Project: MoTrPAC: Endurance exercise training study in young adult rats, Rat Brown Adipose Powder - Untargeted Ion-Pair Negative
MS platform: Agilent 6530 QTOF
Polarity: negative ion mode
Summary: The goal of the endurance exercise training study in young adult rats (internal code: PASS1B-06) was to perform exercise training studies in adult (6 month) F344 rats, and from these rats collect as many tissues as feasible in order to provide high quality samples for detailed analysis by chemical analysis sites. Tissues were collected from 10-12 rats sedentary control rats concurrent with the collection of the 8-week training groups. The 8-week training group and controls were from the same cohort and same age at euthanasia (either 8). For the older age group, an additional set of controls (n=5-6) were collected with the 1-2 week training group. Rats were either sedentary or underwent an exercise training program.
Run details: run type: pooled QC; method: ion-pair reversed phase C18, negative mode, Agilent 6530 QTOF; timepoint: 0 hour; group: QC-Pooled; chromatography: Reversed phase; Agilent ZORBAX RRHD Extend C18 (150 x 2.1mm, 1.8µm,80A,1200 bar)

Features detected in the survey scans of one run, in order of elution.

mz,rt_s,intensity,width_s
485.979,418,3.9e3,8
667.083,418,3.8e3,6
477.127,418,3.0e3,4
1144.054,418,2.0e3,4
358.945,418,2.0e3,6
310.102,419,5.9e3,7
780.176,419,4.8e3,6
701.112,419,3.6e3,5
689.064,419,3.3e3,7
521.985,419,3.1e3,8
210.912,419,2.3e3,4
677.137,419,2.3e3,4
399.980,419,2.2e3,18
446.097,419,2.1e3,10
290.958,420,6.7e3,8
372.960,420,4.4e3,11
110.986,420,4.4e3,7
394.029,420,2.5e3,9
268.974,420,2.3e3,21
581.999,420,2.2e3,12
304.982,420,2.0e3,9
454.964,421,4.1e3,11
318.049,421,3.2e3,5
378.976,421,2.2e3,10
206.055,421,2.2e3,6
124.008,421,2.0e3,20
140.083,422,6.6e3,6
296.974,422,4.8e3,9
266.076,422,4.6e3,5
364.046,422,4.4e3,5
269.051,422,4.2e3,5
282.043,422,2.5e3,5
356.087,422,2.1e3,5
464.013,422,2.1e3,9
283.999,423,6.7e3,6
291.077,423,5.9e3,6
288.058,423,3.7e3,5
378.069,423,2.9e3,5
382.011,423,2.5e3,9
342.063,423,2.2e3,5
472.935,423,2.1e3,16
236.972,424,4.8e3,35
300.011,424,3.6e3,8
392.966,424,3.2e3,55
176.988,424,3.1e3,11
536.965,424,2.2e3,4
465.989,424,2.2e3,5
223.020,424,2.2e3,14
394.960,424,2.0e3,20
715.129,425,2.8e3,5
434.951,425,2.6e3,8
408.982,425,2.4e3,17
511.013,425,2.1e3,7
499.989,425,2.1e3,14
463.012,426,6.9e3,9
387.027,426,6.4e3,9
480.986,426,6.0e3,10
374.993,426,5.7e3,15
416.982,426,5.3e3,10
316.979,426,5.0e3,15
115.921,426,4.0e3,12
347.013,426,3.5e3,11
219.978,426,3.4e3,9
469.030,426,3.0e3,8
117.929,426,2.7e3,12
436.948,426,2.3e3,7
360.070,426,2.3e3,7
505.001,427,8.2e3,8
398.982,427,7.6e3,10
305.024,427,5.3e3,12
580.987,427,4.3e3,8
516.957,427,4.3e3,11
440.963,427,4.2e3,5
587.005,427,4.2e3,8
474.968,427,3.9e3,11
143.992,427,3.7e3,8
99.926,427,3.5e3,12
522.968,427,3.2e3,5
598.957,427,3.2e3,8
243.028,427,3.0e3,5
456.996,427,3.0e3,14
368.153,427,2.9e3,11
518.954,427,2.3e3,8
356.995,427,2.2e3,7
507.977,427,2.1e3,7
237.950,427,2.0e3,6
498.986,428,5.7e3,10
276.942,428,4.6e3,9
119.947,428,3.7e3,10
400.980,428,3.6e3,13
100.934,428,3.5e3,20
556.970,428,2.6e3,12
429.016,428,2.6e3,9
540.975,428,2.6e3,8
282.959,428,2.6e3,11
425.973,428,2.5e3,9
334.978,429,3.4e3,11
782.060,430,8.4e3,11
248.965,430,8.2e3,5
204.975,430,5.9e3,6
993.129,430,5.7e3,4
125.018,430,4.8e3,5
746.109,430,3.7e3,9
721.058,430,3.3e3,9
802.027,430,3.2e3,11
796.075,430,2.5e3,8
766.086,430,2.4e3,9
856.097,430,2.4e3,9
906.136,430,2.3e3,6
551.044,430,2.1e3,8
698.078,431,9.0e3,8
774.097,431,8.0e3,7
638.024,431,7.2e3,9
1006.152,431,5.2e3,7
954.614,431,4.8e3,8
673.094,431,4.4e3,9
96.971,431,3.8e3,32
655.994,431,3.5e3,9
408.013,431,3.3e3,9
820.092,431,3.0e3,10
962.597,431,2.7e3,8
787.116,431,2.6e3,8
800.025,431,2.4e3,9
778.041,431,2.4e3,9
577.033,431,2.2e3,13
963.152,432,5.2e3,8
960.594,432,2.1e3,6
1012.631,433,8.3e3,8
319.044,433,6.2e3,12
831.117,433,3.9e3,8
951.606,433,2.9e3,7
859.137,434,7.2e3,5
982.153,434,6.7e3,8
1064.627,434,2.8e3,8
1015.638,435,8.1e3,9
576.031,435,7.4e3,9
603.049,435,4.5e3,10
563.039,435,4.5e3,8
722.059,435,4.2e3,10
955.116,435,4.1e3,8
578.026,435,4.0e3,8
559.028,435,3.9e3,7
1023.621,435,3.4e3,9
681.076,435,3.0e3,8
613.071,435,2.9e3,8
861.131,435,2.2e3,5
657.993,435,2.2e3,7
965.603,435,2.0e3,7
726.043,436,5.3e3,6
922.131,436,4.5e3,7
944.118,436,2.5e3,10
826.109,436,2.4e3,8
842.072,436,2.3e3,9
902.093,436,2.3e3,9
119.948,437,3.6e3,5
1023.101,438,3.0e3,6
1029.121,438,2.9e3,5
1105.104,438,2.1e3,7
1127.089,438,2.0e3,7
222.952,439,2.1e3,9
237.952,439,2.0e3,13
507.977,440,2.0e3,16
385.042,441,7.9e3,6
344.027,441,7.7e3,6
667.079,441,7.3e3,7
508.032,441,4.1e3,12
968.148,441,3.7e3,4
511.012,441,3.1e3,6
990.130,441,2.9e3,5
491.999,441,2.7e3,5
1045.149,441,2.2e3,8
765.052,441,2.2e3,5
1012.114,441,2.0e3,4
426.030,442,9.2e3,9
421.971,442,8.0e3,9
420.017,442,6.6e3,9
582.075,442,5.0e3,6
429.008,442,4.6e3,8
437.986,442,3.5e3,8
442.003,442,3.1e3,11
519.987,442,2.9e3,6
343.999,442,2.5e3,10
319.955,442,2.5e3,9
322.114,443,7.9e3,5
502.016,443,6.5e3,6
523.997,443,3.0e3,10
604.058,443,2.6e3,6
119.948,444,3.2e3,25
676.118,444,3.1e3,6
501.959,444,2.6e3,7
475.977,444,2.4e3,10
558.958,444,2.2e3,13
464.987,444,2.0e3,9
505.001,445,9.4e3,13
440.086,445,7.4e3,6
115.921,445,4.8e3,25
358.948,445,4.6e3,9
440.969,445,4.5e3,10
100.934,445,4.1e3,27
522.970,445,3.5e3,23
